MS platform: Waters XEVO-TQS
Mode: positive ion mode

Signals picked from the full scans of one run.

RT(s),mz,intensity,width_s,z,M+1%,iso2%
353,171.938,2.7e6,28,-,-,-
353,171.746,2.7e6,28,-,-,-
353,181.924,2.6e6,35,-,-,-
353,256.301,2.5e6,16,-,-,-
353,141.086,2.4e6,22,-,-,-
353,171.810,2.4e6,28,-,-,-
353,257.133,2.4e6,22,-,-,-
353,140.638,2.4e6,22,-,-,-
353,180.387,2.3e6,32,-,-,-
353,256.173,2.2e6,32,-,-,-
353,182.180,2.1e6,25,-,-,-
353,171.490,2.1e6,25,-,-,-
353,256.237,2.1e6,19,-,-,-
353,372.796,2.0e6,19,-,-,-
353,144.031,1.8e6,28,-,-,-
353,414.914,1.8e6,25,-,-,-
353,171.554,1.7e6,28,-,-,-
353,181.988,1.7e6,38,-,-,-
353,179.939,1.6e6,28,-,-,-
353,415.042,1.6e6,19,-,-,-
353,414.850,1.5e6,25,-,-,-
353,414.722,1.5e6,22,-,-,-
353,172.194,1.4e6,28,-,-,-
353,414.594,1.4e6,19,-,-,-
353,141.278,1.4e6,19,-,-,-
353,250.988,1.3e6,63,-,-,-
353,213.416,1.3e6,38,-,-,-
353,124.252,1.3e6,35,-,-,-
353,143.711,1.3e6,32,-,-,-
353,298.291,1.3e6,19,-,-,-
353,97.433,1.2e6,19,-,-,-
353,149.791,1.2e6,32,-,-,-
353,268.847,1.1e6,44,-,-,-
353,214.504,1.1e6,22,-,-,-
353,214.760,1.1e6,25,-,-,-
353,171.426,1.1e6,41,-,-,-
353,258.029,1.1e6,25,-,-,-
353,315.829,1.0e6,32,-,-,-
353,414.978,1.0e6,41,-,-,-
353,179.875,1.0e6,70,-,-,-
353,172.770,9.7e5,32,-,-,-
353,414.466,9.1e5,28,-,-,-
353,331.063,9.0e5,25,-,-,-
356,157.472,4.0e6,32,-,-,-
356,255.725,3.9e6,28,-,-,-
356,213.928,3.8e6,32,-,-,-
356,213.736,3.7e6,32,-,-,-
356,213.608,3.7e6,28,-,-,-
356,256.365,3.6e6,16,-,-,-
356,256.429,3.1e6,22,-,-,-
356,255.469,3.0e6,22,-,-,-
356,298.227,2.8e6,28,-,-,-
356,297.330,2.8e6,16,-,-,-
356,181.604,2.7e6,28,-,-,-
356,161.633,2.7e6,38,-,-,-
356,178.915,2.5e6,54,-,-,-
356,140.574,2.5e6,22,-,-,-
356,297.395,2.4e6,28,-,-,-
356,140.958,2.3e6,35,-,-,-
356,181.668,2.2e6,32,-,-,-
356,141.150,2.1e6,25,-,-,-
356,257.197,2.1e6,25,-,-,-
356,161.889,2.1e6,63,-,-,-
356,255.405,2.0e6,32,-,-,-
356,181.732,1.9e6,32,-,-,-
356,315.957,1.9e6,13,-,-,-
356,330.487,1.8e6,19,-,-,-
356,159.073,1.8e6,28,-,-,-
356,218.024,1.8e6,38,-,-,-
356,179.747,1.7e6,19,-,-,-
356,214.248,1.7e6,38,-,-,-
356,254.765,1.7e6,22,-,-,-
356,214.824,1.7e6,35,-,-,-
356,139.358,1.6e6,35,-,-,-
356,199.398,1.6e6,22,-,-,-
356,157.408,1.6e6,22,-,-,-
356,372.988,1.6e6,28,-,-,-
356,144.159,1.5e6,35,-,-,-
356,143.967,1.5e6,22,-,-,-
356,299.059,1.4e6,32,-,-,-
356,99.097,1.4e6,22,-,-,-
356,181.539,1.4e6,25,-,-,-
356,141.854,1.3e6,35,-,-,-
356,182.244,1.3e6,38,-,-,-
356,142.110,1.3e6,22,-,-,-
356,288.497,1.3e6,22,-,-,-
356,297.010,1.2e6,32,-,-,-
356,414.786,1.2e6,19,-,-,-
356,164.129,1.2e6,73,-,-,-
356,149.919,1.2e6,66,-,-,-
356,149.663,1.2e6,35,-,-,-
356,514.767,1.1e6,38,-,-,-
356,144.543,1.1e6,32,-,-,-
356,98.969,1.1e6,28,-,-,-
356,298.611,1.1e6,28,-,-,-
356,288.753,1.0e6,41,-,-,-
356,184.740,1.0e6,41,-,-,-
356,119.003,9.8e5,95,-,-,-
356,252.525,9.2e5,73,-,-,-
356,279.344,8.7e5,35,-,-,-
356,278.512,8.2e5,32,-,-,-
359,213.864,3.8e6,28,-,-,-
359,199.270,2.6e6,38,-,-,-
359,213.544,2.4e6,38,-,-,-
359,330.935,1.7e6,22,-,-,-
359,298.355,1.6e6,16,-,-,-
359,414.658,1.6e6,19,-,-,-
359,99.033,1.5e6,22,-,-,-
359,372.540,1.4e6,25,-,-,-
359,180.003,1.3e6,92,-,-,-
359,267.631,1.2e6,35,-,-,-
359,268.911,1.2e6,47,-,-,-
359,173.026,1.1e6,22,-,-,-
359,158.561,1.1e6,32,-,-,-
359,316.021,9.6e5,44,-,-,-
359,315.445,8.6e5,22,-,-,-
359,143.519,8.5e5,25,-,-,-
359,172.898,8.1e5,25,-,-,-
362,161.953,2.6e6,35,-,-,-
362,161.569,2.2e6,35,-,-,-
362,279.152,2.1e6,25,-,-,-
362,181.860,2.1e6,38,-,-,-
362,421.763,2.0e6,16,-,-,-
362,372.732,1.6e6,28,-,-,-
362,214.632,1.5e6,25,-,-,-
362,180.323,1.3e6,38,-,-,-
362,216.872,1.2e6,25,-,-,-
362,296.818,1.1e6,28,-,-,-
362,201.062,1.0e6,25,-,-,-
362,149.727,1.0e6,44,-,-,-
362,254.829,9.4e5,22,-,-,-
365,269.871,1.8e6,41,-,-,-
365,214.568,1.5e6,28,-,-,-
365,163.745,1.4e6,25,-,-,-
365,252.845,1.4e6,63,-,-,-
365,270.063,1.3e6,16,-,-,-
365,288.625,1.3e6,22,-,-,-
365,421.699,1.2e6,54,-,-,-
365,164.065,1.1e6,28,-,-,-
365,421.635,1.1e6,44,-,-,-
365,254.637,1.1e6,25,-,-,-
368,118.939,1.2e6,44,-,-,-
368,180.195,9.5e5,22,-,-,-
368,253.037,9.4e5,38,-,-,-
368,217.832,9.3e5,28,-,-,-
368,150.239,6.3e5,25,-,-,-
372,217.768,1.8e6,35,-,-,-
372,179.811,1.4e6,51,-,-,-
372,184.868,1.3e6,32,-,-,-
372,366.907,1.1e6,101,-,-,-
372,296.626,1.1e6,22,-,-,-
372,253.101,9.4e5,47,-,-,-
372,267.759,8.5e5,28,-,-,-
372,296.754,8.2e5,19,-,-,-
372,268.719,7.3e5,44,-,-,-
375,179.619,1.4e6,32,-,-,-
375,145.055,1.2e6,85,-,-,-
375,163.617,6.5e5,35,-,-,-
375,268.591,5.9e5,60,-,-,-
378,395.327,1.0e6,19,-,-,-
378,144.799,8.6e5,66,-,-,-
378,218.792,6.1e5,25,-,-,-
381,268.015,1.4e6,35,-,-,-
381,278.576,8.3e5,38,-,-,-
384,278.704,1.4e6,22,-,-,-
384,119.259,1.2e6,44,-,-,-
384,118.875,8.2e5,41,-,-,-
384,465.992,6.6e5,28,-,-,-
387,144.671,1.2e6,19,-,-,-
387,144.607,1.0e6,44,-,-,-
387,119.195,9.0e5,47,-,-,-
387,269.999,7.3e5,47,-,-,-
387,252.909,5.9e5,19,-,-,-
387,250.732,5.3e5,16,-,-,-
394,250.540,9.2e5,73,-,-,-
394,269.807,7.3e5,19,-,-,-
394,179.747,5.2e5,38,-,-,-
397,422.339,1.2e6,32,-,-,-
397,422.083,1.2e6,66,-,-,-
397,252.717,1.1e6,19,-,-,-
397,359.163,5.4e5,28,-,-,-
397,254.701,5.2e5,19,-,-,-
400,149.983,9.3e5,22,-,-,-
400,514.831,5.3e5,25,-,-,-
400,148.639,4.3e5,25,-,-,-
403,394.943,1.7e6,22,-,-,-
403,150.303,1.2e6,19,-,-,-
403,250.860,8.3e5,22,-,-,-
403,465.736,4.6e5,22,-,-,-
403,193.893,4.0e5,22,-,-,-
406,150.111,9.9e5,25,-,-,-
406,119.067,9.6e5,51,-,-,-
406,433.028,7.9e5,38,-,-,-
409,252.973,8.2e5,28,-,-,-
409,279.344,7.0e5,25,-,-,-
409,564.181,4.2e5,22,-,-,-
413,515.087,9.2e5,35,-,-,-
413,432.644,8.2e5,47,-,-,-
416,358.650,9.7e5,41,-,-,-
416,466.120,7.5e5,16,-,-,-
416,123.996,4.9e5,32,-,-,-
419,144.863,1.2e6,16,-,-,-
419,465.800,1.1e6,60,-,-,-
419,493.260,1.0e6,16,-,-,-
419,422.851,7.9e5,22,-,-,-
419,409.217,6.8e5,25,-,-,-
419,219.048,4.5e5,28,-,-,-
422,432.708,9.9e5,9,-,-,-
422,118.811,8.0e5,35,-,-,-
422,492.876,6.6e5,47,-,-,-
422,493.068,6.2e5,47,-,-,-
425,366.779,1.1e6,16,-,-,-
425,421.507,7.3e5,25,-,-,-
425,423.747,3.7e5,22,-,-,-
428,489.675,4.2e5,19,-,-,-
432,358.971,5.0e5,35,-,-,-
435,394.815,1.6e6,16,-,-,-
435,395.391,1.4e6,16,-,-,-
435,396.223,6.2e5,28,-,-,-
435,269.231,4.5e5,32,-,-,-
438,466.312,1.3e6,13,-,-,-
438,466.056,1.0e6,66,-,-,-
438,432.772,9.5e5,66,-,-,-
438,422.403,7.9e5,44,-,-,-
438,269.167,7.6e5,19,-,-,-
441,268.847,8.7e5,16,-,-,-
441,250.924,5.7e5,35,-,-,-
441,358.842,5.2e5,57,-,-,-
441,408.001,4.1e5,25,-,-,-
444,536.914,5.6e5,25,-,-,-
444,395.711,4.7e5,35,-,-,-
447,337.272,8.9e5,32,-,-,-
447,278.832,6.9e5,82,-,-,-
447,359.034,5.8e5,25,-,-,-
447,422.851,4.1e5,22,-,-,-
451,161.825,6.9e5,25,-,-,-
451,166.946,6.0e5,16,-,-,-
451,493.260,4.9e5,28,-,-,-
451,448.902,4.7e5,38,-,-,-
451,161.697,3.9e5,28,-,-,-
454,514.639,1.1e6,22,-,-,-
454,493.324,1.0e6,28,-,-,-
454,268.655,7.0e5,98,-,-,-
454,198.630,6.0e5,16,-,-,-
454,422.787,4.5e5,32,-,-,-
454,508.430,3.8e5,35,-,-,-
457,432.708,7.0e5,25,-,-,-
457,514.895,6.2e5,44,-,-,-
457,514.319,5.0e5,25,-,-,-
457,199.782,4.6e5,22,-,-,-
460,466.248,1.1e6,16,-,-,-
460,514.831,1.1e6,41,-,-,-
460,493.004,7.9e5,51,-,-,-
463,139.614,1.4e6,22,-,-,-
463,500.813,7.1e5,19,-,-,-
463,515.215,6.2e5,32,-,-,-
463,436.741,5.6e5,22,-,-,-
463,278.512,4.5e5,41,-,-,-
466,421.827,1.7e6,35,-,-,-
466,530.961,5.4e5,28,-,-,-
470,432.836,8.7e5,38,-,-,-
470,200.230,5.6e5,28,-,-,-
470,279.024,4.6e5,22,-,-,-
470,437.061,4.3e5,25,-,-,-
470,148.703,4.2e5,28,-,-,-
473,166.882,8.9e5,19,-,-,-
473,358.778,8.4e5,51,-,-,-
473,279.280,8.3e5,35,-,-,-
473,493.132,5.0e5,35,-,-,-
476,396.159,6.1e5,25,-,-,-
476,465.864,5.2e5,38,-,-,-
476,199.014,5.1e5,19,-,-,-
476,422.979,5.1e5,22,-,-,-
479,269.039,1.2e6,25,-,-,-
479,278.896,1.0e6,60,-,-,-
479,180.899,8.9e5,16,-,-,-
479,268.847,8.3e5,57,-,-,-
479,432.772,7.9e5,35,-,-,-
479,515.151,6.8e5,57,-,-,-
479,369.916,5.3e5,25,-,-,-
479,505.805,4.6e5,32,-,-,-
479,465.928,4.2e5,19,-,-,-
482,279.152,8.8e5,28,-,-,-
482,268.591,8.4e5,25,-,-,-
482,268.719,7.6e5,57,-,-,-
482,269.167,6.1e5,57,-,-,-
482,268.527,5.9e5,32,-,-,-
482,580.759,5.1e5,28,-,-,-
485,190.693,3.8e5,28,-,-,-
489,514.895,1.2e6,13,-,-,-
489,395.455,1.0e6,38,-,-,-
489,407.233,4.1e5,25,-,-,-
492,199.910,1.3e6,19,-,-,-
492,366.972,4.2e5,28,-,-,-
495,422.723,6.8e5,28,-,-,-
498,430.212,6.7e5,22,-,-,-
498,119.131,6.4e5,19,-,-,-
498,422.915,6.4e5,32,-,-,-
498,279.024,4.9e5,16,-,-,-
498,429.764,3.5e5,25,-,-,-
498,158.112,3.4e5,32,-,-,-
501,432.964,9.1e5,28,-,-,-
501,509.006,6.7e5,57,-,-,-
501,180.707,5.6e5,44,-,-,-
501,269.231,2.1e5,32,-,-,-
504,139.934,1.7e6,25,-,-,-
504,493.452,9.0e5,19,-,-,-
504,439.109,4.9e5,28,-,-,-
508,422.403,1.7e6,19,-,-,-
508,515.279,5.5e5,28,-,-,-
508,429.700,4.1e5,57,-,-,-
508,385.982,4.0e5,35,-,-,-
511,395.199,1.2e6,70,-,-,-
511,358.714,7.7e5,13,-,-,-
511,149.087,7.6e5,25,-,-,-
511,199.718,5.0e5,19,-,-,-
511,448.646,4.8e5,19,-,-,-
511,395.903,3.7e5,25,-,-,-
511,432.260,3.6e5,25,-,-,-
511,337.016,3.6e5,19,-,-,-
511,359.227,3.1e5,22,-,-,-
514,423.235,1.0e6,25,-,-,-
514,166.690,6.7e5,28,-,-,-
517,395.007,1.5e6,35,-,-,-
517,269.103,1.3e6,13,-,-,-
517,514.767,1.1e6,28,-,-,-
517,514.383,9.0e5,44,-,-,-
517,438.789,8.2e5,28,-,-,-
517,148.767,7.5e5,44,-,-,-
517,492.812,7.3e5,51,-,-,-
517,494.092,5.1e5,44,-,-,-
520,394.815,1.3e6,44,-,-,-
520,466.376,9.6e5,19,-,-,-
520,514.447,8.9e5,28,-,-,-
520,268.719,7.4e5,70,-,-,-
520,180.899,6.6e5,47,-,-,-
520,429.956,5.3e5,28,-,-,-
520,268.527,5.0e5,28,-,-,-
520,157.792,4.5e5,25,-,-,-
520,369.788,3.9e5,28,-,-,-
520,500.941,2.9e5,22,-,-,-
523,432.644,1.0e6,22,-,-,-
523,268.783,9.7e5,28,-,-,-
523,465.800,7.3e5,35,-,-,-
523,465.736,7.2e5,92,-,-,-
523,369.980,6.0e5,25,-,-,-
523,358.906,5.8e5,51,-,-,-
523,437.061,4.2e5,22,-,-,-
523,407.873,3.4e5,19,-,-,-
523,309.940,3.0e5,22,-,-,-
527,118.299,2.7e6,35,-,-,-
527,149.023,8.3e5,38,-,-,-
527,493.260,6.7e5,38,-,-,-
527,166.946,5.2e5,95,-,-,-
527,278.576,4.4e5,35,-,-,-
530,148.639,1.2e6,28,-,-,-
530,515.023,9.7e5,13,-,-,-
530,149.151,8.1e5,32,-,-,-
530,285.041,7.3e5,19,-,-,-
530,119.195,6.8e5,28,-,-,-
530,422.851,6.0e5,13,-,-,-
530,430.020,5.6e5,22,-,-,-
530,359.099,4.7e5,76,-,-,-
530,432.452,4.2e5,41,-,-,-
533,278.640,4.8e5,57,-,-,-
533,429.572,3.7e5,25,-,-,-
536,421.955,1.5e6,51,-,-,-
536,493.324,1.1e6,19,-,-,-
536,148.831,7.4e5,9,-,-,-
536,358.971,7.2e5,19,-,-,-
536,423.043,6.6e5,22,-,-,-
536,430.148,5.6e5,28,-,-,-
536,438.725,4.7e5,28,-,-,-
536,406.849,4.7e5,25,-,-,-
539,514.511,1.1e6,19,-,-,-
539,465.992,8.2e5,63,-,-,-
539,149.919,5.4e5,41,-,-,-
539,457.095,4.5e5,25,-,-,-
539,366.651,4.3e5,35,-,-,-
542,492.876,7.5e5,35,-,-,-
542,466.312,6.6e5,70,-,-,-
542,380.797,5.9e5,28,-,-,-
542,268.655,5.7e5,25,-,-,-
546,230.890,9.9e5,44,-,-,-
546,465.864,7.8e5,41,-,-,-
546,269.039,7.8e5,44,-,-,-
546,119.900,6.6e5,44,-,-,-
546,422.403,5.4e5,19,-,-,-
546,200.102,4.8e5,19,-,-,-
549,466.184,1.2e6,22,-,-,-
549,421.571,7.8e5,22,-,-,-
549,432.324,6.3e5,22,-,-,-
549,596.633,5.8e5,22,-,-,-
549,231.274,5.0e5,54,-,-,-
552,395.071,1.6e6,19,-,-,-
552,422.979,8.4e5,32,-,-,-
552,506.190,4.5e5,63,-,-,-
555,395.327,1.9e6,22,-,-,-
555,359.163,9.1e5,19,-,-,-
555,501.069,8.0e5,19,-,-,-
